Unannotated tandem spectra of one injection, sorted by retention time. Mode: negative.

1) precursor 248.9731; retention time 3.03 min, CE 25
MAIN PEAKS (above 20% of base peak): 112.985	248.974 | OTHER PEAKS (below 20%): 180.912	180.923

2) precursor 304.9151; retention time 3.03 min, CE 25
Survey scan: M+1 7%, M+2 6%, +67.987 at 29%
MAIN PEAKS (above 20% of base peak): 174.956 | OTHER PEAKS (below 20%): 146.961

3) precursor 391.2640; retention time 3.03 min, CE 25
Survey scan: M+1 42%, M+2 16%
MAIN PEAKS (above 20% of base peak): 174.956	254.926 | OTHER PEAKS (below 20%): 102.956	186.929	220.896	221.850	347.141

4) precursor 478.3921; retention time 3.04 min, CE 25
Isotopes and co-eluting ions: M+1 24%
MAIN PEAKS (above 20% of base peak): 251.185	274.905	281.249	300.714	301.946	342.893	396.139

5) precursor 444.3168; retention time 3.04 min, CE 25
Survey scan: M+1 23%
MAIN PEAKS (above 20% of base peak): 444.317 | OTHER PEAKS (below 20%): 96.955	174.956	206.002	214.082	275.254	279.741	326.903	355.155

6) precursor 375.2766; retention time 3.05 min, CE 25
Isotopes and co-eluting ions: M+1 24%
MAIN PEAKS (above 20% of base peak): 96.959	102.956	113.068	148.051	174.956	193.864	361.778

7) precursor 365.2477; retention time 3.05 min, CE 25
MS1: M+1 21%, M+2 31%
MAIN PEAKS (above 20% of base peak): 160.976	166.924	174.956	179.848	216.869	228.965	297.245	321.292

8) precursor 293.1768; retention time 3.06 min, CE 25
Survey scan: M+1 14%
MAIN PEAKS (above 20% of base peak): 89.024	157.012	221.155	236.106	293.179 | OTHER PEAKS (below 20%): 156.999	174.957	214.959	220.148	250.921

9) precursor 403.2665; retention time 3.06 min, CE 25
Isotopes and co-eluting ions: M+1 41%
MAIN PEAKS (above 20% of base peak): 403.265 | OTHER PEAKS (below 20%): 79.001	94.899	112.985	117.034	154.933	174.956	185.205	198.923	319.811

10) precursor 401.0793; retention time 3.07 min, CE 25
MAIN PEAKS (above 20% of base peak): 112.985	213.773	313.099	331.111	357.092 | OTHER PEAKS (below 20%): 174.956	180.973	248.908	333.007	357.171

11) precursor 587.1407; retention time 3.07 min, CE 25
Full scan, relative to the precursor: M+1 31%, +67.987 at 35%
MAIN PEAKS (above 20% of base peak): 174.956	213.866	301.906	304.916	383.177 | OTHER PEAKS (below 20%): 314.911	382.877	451.169	454.464	519.242

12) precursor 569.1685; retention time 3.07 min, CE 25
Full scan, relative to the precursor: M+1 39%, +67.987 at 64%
MAIN PEAKS (above 20% of base peak): 174.956	433.193 | OTHER PEAKS (below 20%): 188.919	278.915

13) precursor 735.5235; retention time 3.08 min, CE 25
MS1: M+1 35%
MAIN PEAKS (above 20% of base peak): 255.233	667.533 | OTHER PEAKS (below 20%): 98.069	112.985	186.089	507.325	518.295

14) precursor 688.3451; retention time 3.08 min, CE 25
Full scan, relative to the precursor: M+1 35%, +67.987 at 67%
MAIN PEAKS (above 20% of base peak): 112.985 | OTHER PEAKS (below 20%): 86.983	281.250	307.886	313.357	321.236	517.570

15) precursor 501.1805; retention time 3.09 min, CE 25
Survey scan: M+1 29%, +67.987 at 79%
MAIN PEAKS (above 20% of base peak): 174.956	433.194 | OTHER PEAKS (below 20%): 118.925	216.076	240.854	278.215	280.922	296.884	419.289	435.099

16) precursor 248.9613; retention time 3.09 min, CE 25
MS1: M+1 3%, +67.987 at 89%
MAIN PEAKS (above 20% of base peak): 112.985 | OTHER PEAKS (below 20%): 180.911	180.922

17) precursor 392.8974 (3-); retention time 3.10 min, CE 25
MAIN PEAKS (above 20% of base peak): 138.597	188.933	198.637	250.245	262.939	278.917	325.190	345.027	741.743	1123.037

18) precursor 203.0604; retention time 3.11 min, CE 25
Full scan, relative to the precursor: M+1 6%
MAIN PEAKS (above 20% of base peak): 161.013	203.060 | OTHER PEAKS (below 20%): 114.938	118.966	156.999	158.998

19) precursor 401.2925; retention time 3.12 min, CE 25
MAIN PEAKS (above 20% of base peak): 112.985	313.099	331.109	357.090 | OTHER PEAKS (below 20%): 174.956	180.973	264.936	265.151	333.002	342.678

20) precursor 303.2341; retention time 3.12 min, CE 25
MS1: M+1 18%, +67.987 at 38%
MAIN PEAKS (above 20% of base peak): 166.924	303.234 | OTHER PEAKS (below 20%): 92.894	146.960	174.956	205.196	259.243	263.092	274.849

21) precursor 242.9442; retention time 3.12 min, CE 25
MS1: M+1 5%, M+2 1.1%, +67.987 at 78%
MAIN PEAKS (above 20% of base peak): 146.961	174.956

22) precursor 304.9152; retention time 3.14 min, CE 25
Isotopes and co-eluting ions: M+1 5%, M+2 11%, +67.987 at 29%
MAIN PEAKS (above 20% of base peak): 174.956 | OTHER PEAKS (below 20%): 146.961

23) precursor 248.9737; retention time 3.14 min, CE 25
MAIN PEAKS (above 20% of base peak): 112.985	248.974 | OTHER PEAKS (below 20%): 180.912	180.923

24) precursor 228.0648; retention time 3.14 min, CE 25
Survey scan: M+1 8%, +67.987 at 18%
MAIN PEAKS (above 20% of base peak): 78.958	159.979	168.043 | OTHER PEAKS (below 20%): 98.024	131.984	143.908	160.976	214.255

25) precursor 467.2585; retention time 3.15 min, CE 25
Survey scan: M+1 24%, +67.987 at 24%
MAIN PEAKS (above 20% of base peak): 213.950	262.939	321.293	365.282	399.269 | OTHER PEAKS (below 20%): 167.213	174.957	330.921	353.281	421.250

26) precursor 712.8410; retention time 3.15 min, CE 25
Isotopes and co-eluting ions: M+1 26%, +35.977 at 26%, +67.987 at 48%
MAIN PEAKS (above 20% of base peak): 304.916 | OTHER PEAKS (below 20%): 174.955	372.907	440.890

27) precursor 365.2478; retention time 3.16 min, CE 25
MAIN PEAKS (above 20% of base peak): 174.956	215.069	321.293 | OTHER PEAKS (below 20%): 79.925	160.976	166.924	215.089	264.270	296.883	297.247

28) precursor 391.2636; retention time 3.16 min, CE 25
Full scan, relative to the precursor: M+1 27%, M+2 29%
MAIN PEAKS (above 20% of base peak): 102.956	112.985	149.063	174.956	186.928	214.841	214.862	241.744	254.924	286.282

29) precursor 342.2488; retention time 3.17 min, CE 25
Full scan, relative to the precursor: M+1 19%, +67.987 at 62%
MAIN PEAKS (above 20% of base peak): 83.937	139.945	144.924	206.916	234.035

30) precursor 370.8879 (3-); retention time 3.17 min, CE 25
MAIN PEAKS (above 20% of base peak): 166.924	174.956	217.909	234.915	258.893	303.235	380.975	1069.876 | OTHER PEAKS (below 20%): 220.843	384.555

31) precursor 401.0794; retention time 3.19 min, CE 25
MAIN PEAKS (above 20% of base peak): 112.985	264.939	313.099	331.110	357.089 | OTHER PEAKS (below 20%): 174.957	180.973	248.900	307.022	365.282

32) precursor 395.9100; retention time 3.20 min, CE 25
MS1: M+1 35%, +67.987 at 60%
MAIN PEAKS (above 20% of base peak): 191.946 | OTHER PEAKS (below 20%): 174.956	215.906	215.925

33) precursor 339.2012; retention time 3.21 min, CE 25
MAIN PEAKS (above 20% of base peak): 339.201 | OTHER PEAKS (below 20%): 134.976	158.928	202.905	202.964	203.937	271.229	288.904	292.912	301.942

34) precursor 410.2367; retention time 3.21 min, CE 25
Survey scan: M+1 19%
MAIN PEAKS (above 20% of base peak): 79.109	100.968	111.982	150.135	206.915	274.905	308.978	384.302	410.237

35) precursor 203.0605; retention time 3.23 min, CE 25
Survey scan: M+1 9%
MAIN PEAKS (above 20% of base peak): 161.013	203.061 | OTHER PEAKS (below 20%): 114.938	118.966	156.999	158.998

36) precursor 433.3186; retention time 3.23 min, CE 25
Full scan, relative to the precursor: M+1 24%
MAIN PEAKS (above 20% of base peak): 95.866	174.956	177.145	214.968	214.989	287.935	410.385

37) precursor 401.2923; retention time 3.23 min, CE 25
MAIN PEAKS (above 20% of base peak): 112.985	215.844	313.099	331.109	357.090 | OTHER PEAKS (below 20%): 174.956	180.972	248.902	264.937	365.283

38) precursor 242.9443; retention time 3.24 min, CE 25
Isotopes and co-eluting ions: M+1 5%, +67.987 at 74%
MAIN PEAKS (above 20% of base peak): 146.961	174.956

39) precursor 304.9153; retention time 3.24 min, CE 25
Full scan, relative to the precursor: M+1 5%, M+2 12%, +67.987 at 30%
MAIN PEAKS (above 20% of base peak): 174.956 | OTHER PEAKS (below 20%): 146.961

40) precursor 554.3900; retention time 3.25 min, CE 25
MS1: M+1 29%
MAIN PEAKS (above 20% of base peak): 494.364 | OTHER PEAKS (below 20%): 88.017	174.955	217.759	277.278	304.916	367.685	508.280

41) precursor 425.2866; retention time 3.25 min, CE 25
MAIN PEAKS (above 20% of base peak): 112.985	164.927	174.956	215.876	288.939	347.307	379.297	391.299 | OTHER PEAKS (below 20%): 158.979	184.214

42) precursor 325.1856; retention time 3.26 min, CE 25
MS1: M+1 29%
MAIN PEAKS (above 20% of base peak): 189.009	325.184 | OTHER PEAKS (below 20%): 121.020	126.904	144.942	146.961	174.956	217.906	279.855	297.872

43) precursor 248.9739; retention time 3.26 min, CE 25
MAIN PEAKS (above 20% of base peak): 112.985	248.974 | OTHER PEAKS (below 20%): 180.912	180.923

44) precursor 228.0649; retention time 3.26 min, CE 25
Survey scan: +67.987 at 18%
MAIN PEAKS (above 20% of base peak): 78.958	159.979	168.043 | OTHER PEAKS (below 20%): 92.928	131.984	132.981	160.976	182.955	217.205

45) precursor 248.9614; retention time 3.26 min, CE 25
MAIN PEAKS (above 20% of base peak): 112.985 | OTHER PEAKS (below 20%): 180.911	180.922

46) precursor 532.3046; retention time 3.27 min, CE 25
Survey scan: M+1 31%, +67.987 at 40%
MAIN PEAKS (above 20% of base peak): 335.297	464.317 | OTHER PEAKS (below 20%): 196.038

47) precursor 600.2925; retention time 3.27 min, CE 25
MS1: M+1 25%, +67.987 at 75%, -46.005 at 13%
MAIN PEAKS (above 20% of base peak): 464.317 | OTHER PEAKS (below 20%): 112.985	174.956	178.940	196.038	201.799	219.822	335.299	532.301

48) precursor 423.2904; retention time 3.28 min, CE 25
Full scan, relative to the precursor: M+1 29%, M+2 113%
MAIN PEAKS (above 20% of base peak): 174.956	217.909	218.951	218.983	346.076	355.307	423.291 | OTHER PEAKS (below 20%): 79.895	237.813

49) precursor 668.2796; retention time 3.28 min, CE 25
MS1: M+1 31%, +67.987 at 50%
MAIN PEAKS (above 20% of base peak): 464.316 | OTHER PEAKS (below 20%): 112.985	204.811	213.768	384.980	452.037	464.383	532.303

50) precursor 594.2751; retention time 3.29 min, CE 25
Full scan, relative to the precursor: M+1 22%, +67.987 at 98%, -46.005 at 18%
MAIN PEAKS (above 20% of base peak): 164.927	223.965	464.316	548.270	594.275 | OTHER PEAKS (below 20%): 112.985	174.956	252.079	301.902	304.914

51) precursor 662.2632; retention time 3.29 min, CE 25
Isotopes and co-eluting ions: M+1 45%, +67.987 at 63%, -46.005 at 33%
MAIN PEAKS (above 20% of base peak): 548.270	594.277 | OTHER PEAKS (below 20%): 109.002	112.984	164.927	174.956	223.966	616.260

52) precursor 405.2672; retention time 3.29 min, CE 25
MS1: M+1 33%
MAIN PEAKS (above 20% of base peak): 405.266 | OTHER PEAKS (below 20%): 123.853	162.984	174.956	200.966	221.101	268.888	268.954

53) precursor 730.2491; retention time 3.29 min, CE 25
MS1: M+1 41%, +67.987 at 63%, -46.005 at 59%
MAIN PEAKS (above 20% of base peak): 112.985	174.956	467.678	548.268	594.280	616.256

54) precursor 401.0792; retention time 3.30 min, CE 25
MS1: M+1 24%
MAIN PEAKS (above 20% of base peak): 112.985	313.100	331.111	357.090 | OTHER PEAKS (below 20%): 151.822	174.956	264.937	301.950

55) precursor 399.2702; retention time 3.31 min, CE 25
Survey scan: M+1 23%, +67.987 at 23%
MAIN PEAKS (above 20% of base peak): 112.985	174.956	262.940	321.293	365.284 | OTHER PEAKS (below 20%): 200.983

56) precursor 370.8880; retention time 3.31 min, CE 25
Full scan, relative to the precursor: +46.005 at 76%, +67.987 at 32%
MAIN PEAKS (above 20% of base peak): 166.924	174.956	234.913 | OTHER PEAKS (below 20%): 134.819	267.262

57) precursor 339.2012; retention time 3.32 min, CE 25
MAIN PEAKS (above 20% of base peak): 339.201 | OTHER PEAKS (below 20%): 102.869	115.856	158.927	186.939	203.938	208.936	244.284	270.887	271.228

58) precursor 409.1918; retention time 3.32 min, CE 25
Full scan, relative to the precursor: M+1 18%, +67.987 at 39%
MAIN PEAKS (above 20% of base peak): 278.915	409.193 | OTHER PEAKS (below 20%): 148.956	214.177	301.951	381.198

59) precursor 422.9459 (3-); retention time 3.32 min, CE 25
MAIN PEAKS (above 20% of base peak): 146.465	174.958	214.490	214.512	218.982	286.969	301.948	625.830 | OTHER PEAKS (below 20%): 99.472	595.350

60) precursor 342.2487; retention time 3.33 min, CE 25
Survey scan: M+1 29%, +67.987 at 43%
MAIN PEAKS (above 20% of base peak): 112.182	112.294	124.404	134.471	138.928	189.421	206.916	206.974	215.614

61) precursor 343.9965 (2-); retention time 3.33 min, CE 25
MAIN PEAKS (above 20% of base peak): 125.096	133.562	146.961	204.230	300.006	330.245	343.996	356.142	431.362	442.534

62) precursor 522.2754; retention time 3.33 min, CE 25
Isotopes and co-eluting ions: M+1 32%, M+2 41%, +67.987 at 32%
MAIN PEAKS (above 20% of base peak): 112.985	464.316	522.275 | OTHER PEAKS (below 20%): 97.085	196.037	202.995	215.768	233.825	298.820	302.253

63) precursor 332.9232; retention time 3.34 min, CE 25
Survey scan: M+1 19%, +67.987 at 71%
MAIN PEAKS (above 20% of base peak): 112.985	265.149 | OTHER PEAKS (below 20%): 137.176	146.961	174.956	180.973	213.809	286.958	307.023

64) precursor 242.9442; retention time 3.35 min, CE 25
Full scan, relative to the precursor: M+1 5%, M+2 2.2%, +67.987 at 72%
MAIN PEAKS (above 20% of base peak): 146.961	174.956

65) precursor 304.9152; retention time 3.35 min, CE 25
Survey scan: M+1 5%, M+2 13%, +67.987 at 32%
MAIN PEAKS (above 20% of base peak): 174.956 | OTHER PEAKS (below 20%): 146.961

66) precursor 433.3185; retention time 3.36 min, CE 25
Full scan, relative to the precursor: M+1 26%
MAIN PEAKS (above 20% of base peak): 126.961	138.171	174.956	214.781	214.802

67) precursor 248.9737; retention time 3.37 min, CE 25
MAIN PEAKS (above 20% of base peak): 112.985	248.974 | OTHER PEAKS (below 20%): 180.912	180.923

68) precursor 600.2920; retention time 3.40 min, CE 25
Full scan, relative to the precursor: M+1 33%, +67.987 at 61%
MAIN PEAKS (above 20% of base peak): 464.316 | OTHER PEAKS (below 20%): 86.040	89.978	112.985	174.956	221.115	532.294

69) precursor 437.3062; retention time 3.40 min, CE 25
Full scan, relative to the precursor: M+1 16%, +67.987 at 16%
MAIN PEAKS (above 20% of base peak): 437.304 | OTHER PEAKS (below 20%): 110.984	164.928	174.954

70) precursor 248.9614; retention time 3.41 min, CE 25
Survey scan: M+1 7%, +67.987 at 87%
MAIN PEAKS (above 20% of base peak): 112.985 | OTHER PEAKS (below 20%): 180.912	180.923

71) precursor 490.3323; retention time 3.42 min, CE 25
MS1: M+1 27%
MAIN PEAKS (above 20% of base peak): 196.038	490.332 | OTHER PEAKS (below 20%): 127.138	140.012	215.809	218.983	306.690	423.066	447.154	451.357

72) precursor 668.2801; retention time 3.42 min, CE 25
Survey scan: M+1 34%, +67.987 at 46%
MAIN PEAKS (above 20% of base peak): 112.985	174.956	464.318 | OTHER PEAKS (below 20%): 150.930	343.907	532.298	550.930

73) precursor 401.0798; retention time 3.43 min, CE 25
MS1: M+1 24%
MAIN PEAKS (above 20% of base peak): 112.985	214.960	264.875	313.100	331.110	357.091 | OTHER PEAKS (below 20%): 174.955	180.974	214.981

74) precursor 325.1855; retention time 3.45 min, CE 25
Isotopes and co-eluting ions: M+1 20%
MAIN PEAKS (above 20% of base peak): 189.008	325.185 | OTHER PEAKS (below 20%): 81.101	126.905	146.961	174.956	188.950	210.950	256.863	279.857

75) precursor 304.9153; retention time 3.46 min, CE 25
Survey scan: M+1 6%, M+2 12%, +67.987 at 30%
MAIN PEAKS (above 20% of base peak): 174.956 | OTHER PEAKS (below 20%): 146.961

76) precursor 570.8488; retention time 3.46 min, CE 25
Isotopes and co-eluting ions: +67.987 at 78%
MAIN PEAKS (above 20% of base peak): 174.955	304.916	434.876 | OTHER PEAKS (below 20%): 103.903	180.119	236.171	301.906

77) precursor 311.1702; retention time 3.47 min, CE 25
MAIN PEAKS (above 20% of base peak): 174.956 | OTHER PEAKS (below 20%): 146.961	311.170

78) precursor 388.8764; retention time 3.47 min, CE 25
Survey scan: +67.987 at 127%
MAIN PEAKS (above 20% of base peak): 174.956 | OTHER PEAKS (below 20%): 184.950	252.913	252.944	276.899

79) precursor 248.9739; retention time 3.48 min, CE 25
MAIN PEAKS (above 20% of base peak): 112.985	248.974 | OTHER PEAKS (below 20%): 180.911	180.922

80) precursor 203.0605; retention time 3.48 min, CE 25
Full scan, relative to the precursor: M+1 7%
MAIN PEAKS (above 20% of base peak): 161.013	203.061 | OTHER PEAKS (below 20%): 114.938	118.966	156.998	158.997

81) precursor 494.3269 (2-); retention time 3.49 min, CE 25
MAIN PEAKS (above 20% of base peak): 119.007	146.559	174.956	213.688	213.712	290.937	297.281	378.435	843.459	870.993

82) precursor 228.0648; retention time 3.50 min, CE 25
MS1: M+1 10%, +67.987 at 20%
MAIN PEAKS (above 20% of base peak): 78.958	159.979	168.043 | OTHER PEAKS (below 20%): 98.024	131.985	143.909	160.977	182.955	215.040

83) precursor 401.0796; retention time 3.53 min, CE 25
MAIN PEAKS (above 20% of base peak): 112.985	264.940	313.100	331.109	357.089 | OTHER PEAKS (below 20%): 174.956	180.973	248.901	264.876	332.863

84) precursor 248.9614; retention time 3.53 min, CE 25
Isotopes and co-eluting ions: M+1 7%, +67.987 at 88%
MAIN PEAKS (above 20% of base peak): 112.985 | OTHER PEAKS (below 20%): 180.912	180.923

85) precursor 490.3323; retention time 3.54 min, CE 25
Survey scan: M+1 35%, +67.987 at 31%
MAIN PEAKS (above 20% of base peak): 490.332 | OTHER PEAKS (below 20%): 217.911	218.983	252.756	399.093	435.308

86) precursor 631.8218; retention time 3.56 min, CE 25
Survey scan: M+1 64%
MAIN PEAKS (above 20% of base peak): 112.986	170.099	317.378	321.082	447.191	548.054

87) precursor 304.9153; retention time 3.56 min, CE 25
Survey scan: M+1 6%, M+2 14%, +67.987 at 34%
MAIN PEAKS (above 20% of base peak): 174.956 | OTHER PEAKS (below 20%): 146.961

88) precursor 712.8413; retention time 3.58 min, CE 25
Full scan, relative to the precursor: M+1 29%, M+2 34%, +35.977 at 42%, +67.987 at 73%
MAIN PEAKS (above 20% of base peak): 213.763	304.915 | OTHER PEAKS (below 20%): 112.985	174.956	301.947	372.904	470.681

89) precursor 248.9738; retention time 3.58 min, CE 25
MAIN PEAKS (above 20% of base peak): 112.985	248.974 | OTHER PEAKS (below 20%): 180.912	180.923

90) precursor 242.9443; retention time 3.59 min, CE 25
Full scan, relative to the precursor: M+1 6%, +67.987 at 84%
MAIN PEAKS (above 20% of base peak): 146.961	174.956

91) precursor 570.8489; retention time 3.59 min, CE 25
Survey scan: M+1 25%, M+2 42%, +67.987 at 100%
MAIN PEAKS (above 20% of base peak): 174.956	304.916	434.875 | OTHER PEAKS (below 20%): 90.054	162.014	215.227	425.411	478.545

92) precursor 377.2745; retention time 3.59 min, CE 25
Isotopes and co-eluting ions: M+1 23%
MAIN PEAKS (above 20% of base peak): 377.274 | OTHER PEAKS (below 20%): 104.953	112.985	172.938	174.957	178.948	215.099	240.929

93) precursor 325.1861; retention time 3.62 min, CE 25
MAIN PEAKS (above 20% of base peak): 189.008	325.185 | OTHER PEAKS (below 20%): 104.953	126.904	146.960	174.956	189.025	203.049	214.894	279.857

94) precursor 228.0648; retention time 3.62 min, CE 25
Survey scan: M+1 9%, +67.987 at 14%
MAIN PEAKS (above 20% of base peak): 78.958	159.980	168.043 | OTHER PEAKS (below 20%): 92.927	125.899	131.984	143.910	160.976	182.954	213.825

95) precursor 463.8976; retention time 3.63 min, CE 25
MAIN PEAKS (above 20% of base peak): 174.956	191.948	196.038	259.934	267.271 | OTHER PEAKS (below 20%): 150.109	170.107	260.871

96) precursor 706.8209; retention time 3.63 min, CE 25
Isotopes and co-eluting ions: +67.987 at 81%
MAIN PEAKS (above 20% of base peak): 112.985	174.957	217.918	239.136	304.914	434.871 | OTHER PEAKS (below 20%): 90.992	164.813

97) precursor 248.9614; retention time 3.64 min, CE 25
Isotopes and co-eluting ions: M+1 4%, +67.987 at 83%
MAIN PEAKS (above 20% of base peak): 112.985 | OTHER PEAKS (below 20%): 180.912	180.923

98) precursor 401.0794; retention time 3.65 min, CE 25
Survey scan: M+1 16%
MAIN PEAKS (above 20% of base peak): 112.985	264.938	301.940	313.099	331.110	357.089 | OTHER PEAKS (below 20%): 174.956	180.974	248.905	333.001

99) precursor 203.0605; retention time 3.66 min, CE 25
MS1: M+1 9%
MAIN PEAKS (above 20% of base peak): 161.013	203.060 | OTHER PEAKS (below 20%): 114.938	118.966	156.999	158.997

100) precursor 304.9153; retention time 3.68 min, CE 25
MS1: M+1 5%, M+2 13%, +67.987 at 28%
MAIN PEAKS (above 20% of base peak): 174.956 | OTHER PEAKS (below 20%): 146.961

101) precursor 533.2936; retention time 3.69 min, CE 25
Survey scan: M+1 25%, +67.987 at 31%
MAIN PEAKS (above 20% of base peak): 465.307 | OTHER PEAKS (below 20%): 96.959	174.956	533.294

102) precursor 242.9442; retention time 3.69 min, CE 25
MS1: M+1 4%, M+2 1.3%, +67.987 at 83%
MAIN PEAKS (above 20% of base peak): 146.961	174.956

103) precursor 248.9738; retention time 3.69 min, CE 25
MAIN PEAKS (above 20% of base peak): 112.985	248.974 | OTHER PEAKS (below 20%): 180.912	180.923

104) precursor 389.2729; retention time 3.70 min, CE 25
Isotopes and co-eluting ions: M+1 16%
MAIN PEAKS (above 20% of base peak): 174.956	214.191 | OTHER PEAKS (below 20%): 157.083	184.950	191.946	307.296	315.709

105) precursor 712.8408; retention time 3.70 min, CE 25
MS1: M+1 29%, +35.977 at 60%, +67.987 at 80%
MAIN PEAKS (above 20% of base peak): 304.915 | OTHER PEAKS (below 20%): 112.985	154.099	160.210	174.956	360.797	372.903	471.876

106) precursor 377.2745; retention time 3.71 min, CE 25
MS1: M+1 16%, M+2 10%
MAIN PEAKS (above 20% of base peak): 377.274 | OTHER PEAKS (below 20%): 104.953	174.956	207.804	232.202	240.929	353.923

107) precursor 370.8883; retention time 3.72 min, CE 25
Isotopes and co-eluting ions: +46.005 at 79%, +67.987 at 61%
MAIN PEAKS (above 20% of base peak): 166.924	174.956	214.251	234.912 | OTHER PEAKS (below 20%): 87.990	205.009

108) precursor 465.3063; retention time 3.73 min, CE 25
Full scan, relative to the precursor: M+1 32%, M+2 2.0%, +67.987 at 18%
MAIN PEAKS (above 20% of base peak): 465.306 | OTHER PEAKS (below 20%): 96.959

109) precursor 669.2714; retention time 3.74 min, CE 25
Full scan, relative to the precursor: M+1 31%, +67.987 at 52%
MAIN PEAKS (above 20% of base peak): 465.306	533.295 | OTHER PEAKS (below 20%): 96.094	108.866	112.985	174.955	197.000	214.069	214.091	427.736

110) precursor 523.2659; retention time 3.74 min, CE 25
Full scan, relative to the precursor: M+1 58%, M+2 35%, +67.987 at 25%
MAIN PEAKS (above 20% of base peak): 465.306	523.265 | OTHER PEAKS (below 20%): 102.023	106.020	112.985	174.956	191.993	196.943

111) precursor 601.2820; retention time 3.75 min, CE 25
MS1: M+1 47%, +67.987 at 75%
MAIN PEAKS (above 20% of base peak): 465.306	533.293 | OTHER PEAKS (below 20%): 112.985	128.125	131.867	174.957	199.891	294.850	507.296

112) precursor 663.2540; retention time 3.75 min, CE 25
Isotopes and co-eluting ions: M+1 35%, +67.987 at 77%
MAIN PEAKS (above 20% of base peak): 174.955	213.954	465.306	595.265 | OTHER PEAKS (below 20%): 112.985	127.135	146.961	291.887	309.808	541.201

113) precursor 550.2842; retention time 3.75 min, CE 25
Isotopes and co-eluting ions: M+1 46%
MAIN PEAKS (above 20% of base peak): 278.916	465.306	550.283 | OTHER PEAKS (below 20%): 75.040	96.959	174.956	346.902	466.313

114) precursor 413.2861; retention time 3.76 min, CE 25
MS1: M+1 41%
MAIN PEAKS (above 20% of base peak): 276.920	335.309	367.298	379.298 | OTHER PEAKS (below 20%): 102.971	151.155	208.914	209.926	278.285	407.139

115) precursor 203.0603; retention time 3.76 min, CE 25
MAIN PEAKS (above 20% of base peak): 161.013	203.061 | OTHER PEAKS (below 20%): 114.938	118.966	156.999

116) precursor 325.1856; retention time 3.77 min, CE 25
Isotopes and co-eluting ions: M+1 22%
MAIN PEAKS (above 20% of base peak): 189.008	325.184 | OTHER PEAKS (below 20%): 108.923	126.905	144.942	144.991	146.961	174.956	256.854	301.949

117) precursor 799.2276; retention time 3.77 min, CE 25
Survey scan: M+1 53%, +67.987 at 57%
MAIN PEAKS (above 20% of base peak): 174.956	356.973	465.307	595.262	609.673 | OTHER PEAKS (below 20%): 111.985	275.791	618.106

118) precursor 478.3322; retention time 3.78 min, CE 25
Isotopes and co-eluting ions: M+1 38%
MAIN PEAKS (above 20% of base peak): 196.039	274.906	478.333 | OTHER PEAKS (below 20%): 79.925	112.985	170.108	300.181	301.943	342.891

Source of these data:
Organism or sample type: Homo sapiens
Instrument: ABI Sciex 6600 TripleTOF
Sample: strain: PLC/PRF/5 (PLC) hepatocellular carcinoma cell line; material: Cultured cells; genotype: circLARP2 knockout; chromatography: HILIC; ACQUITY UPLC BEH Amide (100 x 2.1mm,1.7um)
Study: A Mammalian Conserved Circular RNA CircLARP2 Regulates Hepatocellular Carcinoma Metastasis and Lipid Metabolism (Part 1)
